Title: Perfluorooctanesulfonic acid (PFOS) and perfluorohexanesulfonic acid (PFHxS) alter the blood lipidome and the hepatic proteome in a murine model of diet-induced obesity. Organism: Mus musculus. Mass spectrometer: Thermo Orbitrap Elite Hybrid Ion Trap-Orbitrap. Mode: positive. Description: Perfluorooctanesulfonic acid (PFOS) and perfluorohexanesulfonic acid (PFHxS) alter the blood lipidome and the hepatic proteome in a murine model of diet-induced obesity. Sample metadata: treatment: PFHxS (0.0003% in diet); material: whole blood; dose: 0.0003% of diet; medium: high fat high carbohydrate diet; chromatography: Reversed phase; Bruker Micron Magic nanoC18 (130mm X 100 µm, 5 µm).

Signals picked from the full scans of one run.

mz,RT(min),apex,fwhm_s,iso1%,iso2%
437.236,0.16,2.4e5,18,-,-
393.210,0.16,2.2e5,18,-,-
377.178,0.16,1.6e4,18,-,-
352.267,0.23,4.5e4,18,-,-
361.267,0.23,2.8e4,18,-,-
370.314,0.23,2.7e4,18,-,-
351.178,0.45,6.2e4,21,-,-
365.284,0.45,3.5e4,17,-,-
381.188,0.45,3.3e4,26,-,-
367.173,0.45,2.7e4,17,-,-
431.047,0.45,2.1e4,13,-,-
353.157,0.45,2.0e4,31,-,-
365.157,0.45,1.7e4,26,-,-
369.188,0.45,1.5e4,22,-,-
409.115,0.45,1.5e4,13,-,-
401.037,0.52,2.0e4,13,-,-
567.047,0.52,1.8e4,17,-,-
489.071,0.59,7.3e5,19,25,13
353.070,0.59,4.0e5,16,-,-
457.099,0.59,1.5e5,24,-,-
399.057,0.59,1.2e5,20,-,-
399.021,0.59,3.9e4,13,-,-
413.074,0.66,1.1e6,23,17,-
381.101,0.66,8.7e4,24,-,-
566.069,0.66,7.4e4,19,-,-
381.279,0.66,4.1e4,34,-,-
397.078,0.66,4.0e4,28,-,-
443.083,0.66,3.7e4,16,-,-
536.166,0.72,3.1e7,23,52,36
503.108,0.72,2.0e7,23,50,34
541.120,0.72,1.6e7,19,52,33
376.259,0.72,8.8e6,23,20,1
519.139,0.72,8.1e6,19,48,26
415.037,0.72,7.5e6,27,35,20
398.241,0.72,6.6e6,23,20,2
540.159,0.72,5.9e5,19,-,-
507.101,0.72,3.6e5,19,23,-
545.113,0.72,3.5e5,19,26,11
399.005,0.72,1.0e5,19,-,-
419.030,0.72,8.1e4,23,-,-
861.199,0.72,5.8e4,15,-,-
445.083,0.72,5.7e4,15,-,-
432.067,0.72,4.7e4,19,-,-
433.047,0.72,4.6e4,15,-,-
579.170,0.72,4.1e4,19,-,-
526.095,0.72,4.0e4,12,-,-
543.300,0.72,3.8e4,12,-,-
358.992,0.79,7.8e4,19,-,-
549.073,0.79,6.6e4,23,-,-
483.133,0.79,6.2e4,15,-,-
433.204,0.79,4.1e4,23,-,-
579.084,0.79,3.5e4,15,-,-
427.089,0.84,2.6e5,37,-,-
545.079,0.84,4.1e4,19,-,-
351.091,0.91,4.9e6,37,2,10
352.090,0.91,6.7e5,37,-,-
437.193,0.91,2.7e5,15,-,-
563.089,0.98,4.1e5,33,30,24
473.076,0.98,1.2e5,34,-,-
487.093,1.04,2.4e6,26,24,17
409.175,1.04,1.7e6,18,16,-
387.193,1.04,6.2e5,22,-,-
783.166,1.10,2.4e6,18,59,41
778.211,1.10,3.4e5,22,-,-
713.106,1.10,1.8e5,22,-,-
681.134,1.10,1.1e5,26,-,-
481.154,1.10,1.1e5,14,-,-
411.094,1.15,7.5e7,14,36,18
691.137,1.15,9.5e5,77,51,31
637.108,1.15,5.3e5,29,47,28
780.209,1.15,4.4e5,40,53,-
617.118,1.15,3.0e5,49,43,-
543.100,1.15,1.7e5,29,-,-
859.182,1.15,1.3e5,37,-,-
481.262,1.15,1.2e5,45,-,-
870.221,1.15,1.1e5,41,-,-
425.109,1.21,7.7e6,45,19,14
839.174,1.21,3.9e6,49,71,53
605.136,1.21,3.3e5,55,-,-
1008.243,1.21,2.7e5,71,-,-
692.174,1.21,2.3e5,65,-,-
531.118,1.21,2.2e5,44,-,-
577.105,1.21,2.1e5,22,-,-
547.095,1.21,1.9e5,37,-,-
755.153,1.21,1.6e5,25,-,-
695.149,1.21,1.4e5,29,-,-
694.154,1.21,1.2e5,33,-,-
525.288,1.21,1.2e5,41,-,-
918.168,1.21,1.2e5,22,-,-
798.182,1.21,1.1e5,25,-,-
561.111,1.28,5.1e6,19,35,22
913.193,1.28,1.9e6,71,84,61
991.207,1.28,3.5e5,63,-,-
984.276,1.28,2.3e5,22,-,-
787.125,1.28,1.6e5,25,-,-
547.058,1.28,1.1e5,26,-,-
834.219,1.34,4.9e6,71,70,49
1003.243,1.34,3.8e6,70,94,74
774.252,1.34,6.4e5,38,59,38
779.209,1.34,6.0e5,42,-,-
947.218,1.34,2.3e5,52,83,71
695.132,1.34,2.0e5,37,-,-
698.664,1.34,1.6e5,29,82,-
1092.277,1.34,1.3e5,33,89,-
1077.261,1.40,5.4e6,75,103,88
761.588,1.40,4.4e6,81,-,-
691.174,1.40,3.6e5,67,-,-
797.182,1.40,2.7e5,32,-,-
693.152,1.40,2.1e5,41,-,-
871.218,1.40,1.2e5,33,-,-
963.250,1.46,2.3e6,57,88,70
1022.238,1.46,2.3e5,48,-,-
1227.298,1.53,1.6e6,67,-,-
1225.299,1.53,1.4e6,71,-,-
734.569,1.53,6.6e5,81,45,-
1229.298,1.53,6.4e5,67,49,-
986.232,1.53,6.1e5,71,58,-
1259.325,1.53,6.0e5,54,117,-
1063.227,1.53,4.5e5,67,78,38
679.155,1.53,2.3e5,67,-,-
485.113,1.58,2.2e8,12,43,28
445.120,1.58,2.7e7,16,30,18
633.150,1.58,1.5e7,74,45,26
430.088,1.58,6.0e6,12,-,-
463.131,1.58,5.3e6,12,24,18
373.098,1.58,3.8e6,12,-,-
1037.269,1.58,3.4e6,58,89,83
489.106,1.58,3.0e6,12,-,-
889.232,1.58,1.9e6,64,77,60
759.573,1.58,1.7e6,77,-,-
524.371,1.58,1.4e6,59,27,-
988.211,1.58,1.4e6,70,-,-
501.108,1.58,1.3e6,37,30,-
1185.306,1.58,1.2e6,57,116,-
480.158,1.58,1.0e6,16,-,-
990.209,1.58,7.2e5,67,-,-
1007.242,1.58,6.9e5,70,-,-
784.584,1.58,6.3e5,81,-,-
838.216,1.58,5.6e5,78,37,-
579.122,1.58,5.3e5,78,-,-
653.124,1.58,4.7e5,70,50,-
1061.252,1.58,4.4e5,70,-,-
455.120,1.58,4.2e5,55,-,-
711.127,1.58,4.1e5,38,48,-
537.535,1.58,3.8e5,85,-,-
595.153,1.58,3.6e5,59,-,-
471.060,1.58,3.5e5,71,-,-
753.613,1.58,3.3e5,85,-,-
476.003,1.58,3.3e5,59,-,-
727.143,1.58,3.0e5,63,70,-
623.041,1.58,2.8e5,74,-,-
801.180,1.58,2.8e5,40,-,-
915.172,1.58,2.7e5,55,-,-
873.200,1.58,2.7e5,54,-,-
917.169,1.58,2.6e5,42,-,-
916.172,1.58,2.6e5,42,-,-
651.125,1.58,2.4e5,30,-,-
787.143,1.58,2.4e5,26,-,-
786.146,1.58,2.4e5,44,-,-
693.170,1.58,2.1e5,54,-,-
669.156,1.58,2.0e5,21,-,-
829.172,1.58,1.9e5,31,-,-
1091.276,1.58,1.9e5,41,-,-
639.090,1.58,1.8e5,34,-,-
534.970,1.58,1.5e5,48,-,-
521.118,1.62,6.2e5,74,-,-
612.181,1.62,6.2e5,60,-,-
1059.250,1.62,5.6e5,70,-,-
799.182,1.62,5.6e5,67,-,-
931.203,1.62,3.4e5,41,86,88
521.257,1.62,3.2e5,85,-,-
550.022,1.62,3.0e5,59,-,-
615.139,1.62,2.6e5,54,-,-
649.162,1.62,2.5e5,77,-,-
1021.237,1.62,2.3e5,64,-,-
912.214,1.62,1.9e5,44,-,-
621.113,1.62,1.7e5,48,-,-
635.129,1.67,6.5e6,16,45,25
1111.287,1.67,4.1e6,57,99,97
595.137,1.67,8.9e5,28,53,30
812.616,1.67,3.2e5,77,-,-
1190.303,1.67,2.7e5,51,-,-
1095.254,1.67,1.8e5,30,92,79
711.112,1.67,1.7e5,51,-,-
677.176,1.67,1.7e5,38,-,-
855.206,1.73,1.1e7,52,76,57
760.585,1.73,1.0e7,81,-,-
1151.280,1.73,6.9e6,60,112,105
929.224,1.73,4.9e6,70,80,66
786.600,1.73,2.5e6,78,50,-
816.214,1.73,2.2e6,55,76,40
1226.299,1.73,1.7e6,67,-,-
987.211,1.73,1.4e6,70,-,-
788.617,1.73,1.2e6,77,53,-
989.209,1.73,1.1e6,70,-,-
1228.298,1.73,1.0e6,74,-,-
1299.318,1.73,6.8e5,67,122,-
985.232,1.73,6.7e5,67,-,-
1060.250,1.73,6.0e5,64,-,-
647.165,1.73,5.8e5,63,-,-
